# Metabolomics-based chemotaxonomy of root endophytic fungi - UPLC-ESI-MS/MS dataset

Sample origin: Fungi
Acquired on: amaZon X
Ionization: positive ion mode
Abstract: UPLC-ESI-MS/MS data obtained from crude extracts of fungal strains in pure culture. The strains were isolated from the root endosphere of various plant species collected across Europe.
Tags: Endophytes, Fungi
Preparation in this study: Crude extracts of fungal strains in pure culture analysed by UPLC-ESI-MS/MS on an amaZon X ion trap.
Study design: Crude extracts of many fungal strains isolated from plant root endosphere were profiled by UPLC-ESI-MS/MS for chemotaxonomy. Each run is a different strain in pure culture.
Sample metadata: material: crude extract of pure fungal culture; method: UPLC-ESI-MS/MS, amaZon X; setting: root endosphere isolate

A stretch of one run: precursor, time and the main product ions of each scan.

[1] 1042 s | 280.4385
149.0070 10000 / 135.0213 9253 / 112.0355 8857 / 109.1178 8569 /
137.1542 6777 / 122.0780 6562 / 217.0912 6392 / 119.0721 6304 /
121.0966 5684 / 261.0659 5215 / 126.1333 4978 / 263.1127 4771 /
107.0845 4749 / 123.9650 4500

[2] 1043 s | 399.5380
327.3163 10000 / 216.9941 9819 / 354.0781 9102 / 147.0384 8672 /
328.2103 7422 / 230.7661 6978 / 384.2403 6733 / 311.1647 6646 /
198.9407 6226 / 283.0887 5503 / 261.0275 5171 / 383.1277 4736 /
299.1486 4731 / 337.1826 4707

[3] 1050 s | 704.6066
350.1137 10000 / 577.2081 9111 / 578.1914 2515 / 477.2303 2379 /
232.0481 1846 / 351.1406 1846 / 368.1341 1454 / 352.1387 495 /
478.2757 466 / 579.2717 434 / 233.0380 390 / 495.2719 374

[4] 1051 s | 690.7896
563.2332 10000 / 350.1186 8843 / 577.2225 4963 / 336.1166 4639 /
463.1945 3442 / 564.2032 2238 / 351.1271 1982 / 477.1674 1378 /
232.1037 1357 / 578.2341 1332 / 337.1122 992 / 368.1035 948 /
218.0502 658 / 354.0486 592

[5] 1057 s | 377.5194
293.1354 10000 / 251.1393 3997 / 253.1297 2239 / 294.1779 1932 /
307.1823 1766 / 283.2330 1602 / 297.1613 1165 / 252.0793 1064 /
183.0565 1011 / 227.1277 767 / 237.0840 756 / 265.0775 702 /
311.1003 697 / 269.2248 687

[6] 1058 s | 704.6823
577.2462 10000 / 350.0958 9385 / 578.2731 2654 / 477.2055 1715 /
351.0720 1626 / 232.0435 1146 / 368.1352 722 / 478.2236 671 /
352.1504 410 / 249.9989 374

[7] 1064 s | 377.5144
293.1262 10000 / 251.1192 3496 / 253.0975 1902 / 294.1701 1873 /
283.2234 1534 / 297.1804 1475 / 307.1642 1365 / 183.0490 1088 /
308.7715 1056 / 227.1604 966 / 195.0382 950 / 237.0708 938 /
269.1659 938 / 213.0647 891

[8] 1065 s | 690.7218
563.2222 10000 / 350.1361 9443 / 577.2133 4722 / 336.1093 4014 /
564.2233 2749 / 463.2076 2717 / 351.1186 1693 / 477.1735 1602 /
578.2269 1415 / 232.0786 1256 / 368.1405 898 / 337.0797 646 /
218.0473 553 / 464.2506 514

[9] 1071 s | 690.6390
563.2350 10000 / 350.1295 8477 / 577.2037 5405 / 336.0961 4583 /
463.2071 3169 / 564.2449 2915 / 351.1123 1930 / 477.2404 1580 /
232.0661 1552 / 578.1991 1499 / 368.1488 1011 / 337.0975 795 /
354.1164 645 / 218.0427 572

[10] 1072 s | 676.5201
336.1216 10000 / 563.2142 8398 / 350.1432 5308 / 549.2018 5083 /
463.1962 2927 / 564.2316 2769 / 337.0856 2600 / 631.2643 2273 /
449.2007 1597 / 550.2223 1245 / 351.0561 1162 / 657.2499 1143 /
218.0034 828 / 658.3243 793

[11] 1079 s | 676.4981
336.1040 10000 / 563.2394 8311 / 350.1549 4453 / 549.1896 4207 /
463.1995 4062 / 631.2630 3103 / 337.0984 2649 / 657.3087 2563 /
564.2350 2173 / 550.1877 1603 / 449.1912 1393 / 351.1121 1279 /
232.1360 1237 / 218.0438 1228

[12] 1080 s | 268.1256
174.8773 10000 / 155.0240 3311 / 210.9677 3215 / 175.8556 1914 /
231.0820 1372 / 250.1401 1168 / 249.2241 1143 / 263.8340 1118 /
111.0843 1055 / 153.9700 1026 / 114.9535 1022 / 244.8466 1005 /
264.9740 889 / 112.1225 865

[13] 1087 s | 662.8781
549.2104 10000 / 551.2501 9570 / 607.2717 7729 / 336.1143 7383 /
552.2646 3525 / 495.2055 3513 / 550.1930 2600 / 449.2214 2434 /
608.2952 1671 / 496.1999 1501 / 617.3207 1450 / 337.0588 1392 /
616.2430 1047 / 643.3631 897

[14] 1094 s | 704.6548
577.2292 10000 / 350.1440 8804 / 477.1793 2141 / 578.2305 1923 /
351.0993 1793 / 232.0840 1697 / 368.1211 992 / 478.1914 553 /
579.2582 483 / 250.0700 381

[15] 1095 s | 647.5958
603.2372 10000 / 629.2521 8730 / 604.2682 3286 / 630.2939 2856 /
557.2455 2786 / 601.2769 1479 / 619.2856 1302 / 585.3079 1119 /
611.2126 1083 / 441.2895 1006 / 558.2648 928 / 575.2439 903 /
591.2867 707 / 628.3570 638

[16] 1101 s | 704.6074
577.2092 10000 / 350.1404 9805 / 578.2355 3030 / 477.2393 2488 /
351.1210 1812 / 368.0981 1342 / 478.1928 1305 / 232.0970 930 /
662.2922 520 / 369.0677 461 / 579.2071 457 / 685.4608 363

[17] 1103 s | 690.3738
350.1257 10000 / 563.2104 8872 / 336.0978 6289 / 577.2245 6270 /
463.1718 3252 / 232.0462 1965 / 564.1790 1775 / 351.1247 1730 /
337.1608 1393 / 682.3306 1371 / 477.2025 1368 / 578.1909 1266 /
368.1247 1102 / 672.0965 797

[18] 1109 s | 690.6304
350.1129 10000 / 563.2092 8008 / 577.2591 5107 / 463.2092 4316 /
336.0807 4255 / 564.2445 2864 / 578.2889 1997 / 351.1525 1682 /
477.2269 1417 / 682.2604 1247 / 464.2191 1090 / 232.0964 1066 /
352.2064 875 / 337.1667 712

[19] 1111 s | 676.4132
336.0963 10000 / 563.2563 9609 / 549.2269 6514 / 631.2661 4731 /
657.3030 4409 / 350.1161 3513 / 632.3474 2443 / 564.2355 2306 /
463.2079 2251 / 337.1151 2178 / 449.2164 1823 / 658.3351 1816 /
550.2114 1691 / 218.0444 1356

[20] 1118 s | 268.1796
210.9647 10000 / 245.1471 4807 / 144.9907 4656 / 183.1786 4314 /
247.7711 3770 / 174.8282 3484 / 239.9279 3235 / 210.2418 3206 /
263.7409 3020 / 197.1465 2905 / 250.1317 2891 / 257.0843 2888 /
255.8478 2512 / 166.9956 2427

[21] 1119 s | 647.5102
603.2749 10000 / 629.2530 8452 / 557.2545 2983 / 630.2043 2396 /
604.2346 2335 / 619.2876 1742 / 601.2761 1299 / 611.2098 1218 /
585.1659 1213 / 558.2139 1031 / 620.3440 941 / 602.3489 896 /
575.2928 760 / 500.2692 678

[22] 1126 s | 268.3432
232.1466 10000 / 221.0383 9043 / 248.8942 8828 / 239.7770 8560 /
195.1156 8413 / 266.8204 7988 / 243.8984 7319 / 176.8972 7002 /
249.8468 6895 / 251.0059 6401 / 191.0219 6162 / 246.7679 5273 /
256.1948 4844

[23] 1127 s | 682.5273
210.0945 10000 / 228.1072 4141 / 555.2947 3374 / 455.2438 2722 /
211.1003 1295 / 635.7234 1010 / 635.1115 696 / 663.3264 615 /
636.9252 574 / 634.6185 554 / 456.1953 535 / 581.5858 519 /
657.7721 506 / 656.2454 494

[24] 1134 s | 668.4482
210.0947 10000 / 228.0531 5117 / 541.2649 3491 / 196.0720 3049 /
211.1144 2046 / 542.2509 1888 / 640.2997 1766 / 555.2418 1741 /
455.2723 1683 / 441.2971 1559 / 214.0861 1306 / 621.3591 1240 /
569.4537 1220 / 569.6500 1161

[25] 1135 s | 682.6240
210.0977 10000 / 555.2095 3823 / 228.0874 3708 / 455.2497 1870 /
211.1236 1229 / 556.2302 1048 / 456.2431 712 / 654.2391 701 /
634.6498 690 / 635.7356 665 / 634.2048 645 / 621.2691 531 /
652.3367 506 / 609.4571 498

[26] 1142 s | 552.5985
361.8330 10000 / 490.9624 2216 / 523.0170 2050 / 523.4073 1786 /
492.4335 1698 / 494.7027 1685 / 532.4680 1656 / 362.9058 1638 /
491.9523 1593 / 491.6887 1545 / 493.2396 1531 / 359.8488 1465 /
492.8113 1465 / 492.1873 1268

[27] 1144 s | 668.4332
210.0818 10000 / 228.0553 3823 / 196.1077 2416 / 441.0489 2190 /
541.1995 2070 / 214.0438 1947 / 211.0723 1058 / 455.3154 983 /
441.2375 836 / 555.4150 774 / 200.1306 709 / 640.3066 562 /
442.1199 513 / 649.1495 405

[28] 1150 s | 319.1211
301.0690 10000 / 283.0474 9229 / 230.9997 3594 / 299.1739 2881 /
266.9915 1946 / 284.0693 1851 / 302.1003 1573 / 248.9957 862 /
257.0711 832 / 217.0214 712 / 300.2349 698 / 264.9911 626 /
204.9955 523 / 258.0533 450

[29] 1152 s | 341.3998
285.1213 10000 / 123.0902 9419 / 111.0721 6826 / 249.0810 6343 /
137.0460 6299 / 331.2095 6187 / 317.9911 4817 / 191.0564 3896 /
307.8343 3721 / 231.2340 3643 / 109.1449 3596 / 227.2264 3572 /
121.0256 3501 / 329.7723 3066

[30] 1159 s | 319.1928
301.0662 10000 / 283.0652 7271 / 299.2057 2281 / 231.0243 2222 /
266.9949 1995 / 284.0358 1959 / 302.0641 1698 / 248.9456 1013 /
257.1141 793 / 300.2388 746 / 265.0617 721 / 217.0542 687 /
232.0066 539 / 203.0273 401

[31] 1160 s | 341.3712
322.2845 10000 / 109.0488 9604 / 285.2049 8032 / 123.0224 7847 /
323.2281 5981 / 173.1452 4897 / 229.1468 4607 / 111.0646 4043 /
153.0568 3965 / 331.0655 3650 / 267.1594 3398 / 125.1155 3333 /
140.8973 2874 / 328.2116 2783

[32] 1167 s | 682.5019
210.0557 10000 / 228.1038 4651 / 555.2416 3220 / 455.2348 1807 /
200.0724 1236 / 556.2738 1069 / 211.1052 900 / 634.5499 630 /
654.2111 480 / 456.2573 452 / 611.0563 432 / 556.0279 422 /
328.0853 391 / 472.8480 385

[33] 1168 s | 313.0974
237.1625 10000 / 123.1263 9883 / 109.1081 9009 / 219.1580 5566 /
137.0887 4895 / 163.0775 4377 / 257.1221 4167 / 293.0906 4055 /
164.9285 3816 / 309.0499 3672 / 134.9837 3269 / 111.1442 3118 /
223.0222 3071 / 135.1702 2864
